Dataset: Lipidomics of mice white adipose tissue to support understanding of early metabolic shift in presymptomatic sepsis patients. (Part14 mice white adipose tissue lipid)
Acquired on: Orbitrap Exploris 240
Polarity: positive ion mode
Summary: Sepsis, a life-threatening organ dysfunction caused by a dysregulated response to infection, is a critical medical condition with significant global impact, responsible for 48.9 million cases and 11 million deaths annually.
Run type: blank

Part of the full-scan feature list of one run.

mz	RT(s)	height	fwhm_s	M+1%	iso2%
888.650	1235	5.4e4	7	-	-
817.609	1235	1.2e5	32	-	-
856.637	1235	1.2e5	8	-	-
1035.681	1235	9.2e4	227	-	-
543.842	1235	7.8e4	64	-	-
615.488	1235	7.3e4	103	-	-
675.759	1235	6.6e4	5	-	-
847.618	1235	6.0e4	15	-	-
1130.836	1235	5.2e4	3	-	-
892.300	1235	5.0e4	5	-	-
609.381	1236	7.8e4	9	-	-
834.615	1236	6.9e4	15	-	-
701.409	1236	6.7e4	11	-	-
836.216	1236	6.7e4	8	-	-
759.674	1236	6.5e4	9	-	-
663.166	1236	6.3e4	27	-	-
578.437	1236	5.9e4	19	-	-
284.910	1236	5.1e4	18	-	-
496.384	1236	5.0e4	17	-	-
516.374	1236	4.9e4	6	-	-
837.291	1237	8.5e4	73	78	-
927.688	1237	7.9e4	28	-	-
557.445	1237	6.0e4	31	-	-
643.820	1237	5.9e4	7	-	-
535.335	1237	5.8e4	17	-	-
615.454	1237	5.7e4	17	-	-
515.892	1237	5.6e4	43	-	-
836.622	1237	9.9e4	7	67	-
776.574	1237	9.8e4	25	-	-
301.141	1237	9.3e4	114	-	-
817.276	1237	8.9e4	33	-	-
806.593	1237	7.4e4	39	-	-
767.563	1237	7.3e4	6	-	-
749.548	1237	7.3e4	4	-	-
623.804	1237	7.3e4	5	-	-
379.917	1237	6.8e4	28	-	-
775.688	1237	5.7e4	7	-	-
788.580	1237	5.3e4	5	-	-
770.063	1237	5.1e4	7	-	-
832.609	1238	9.6e4	6	61	-
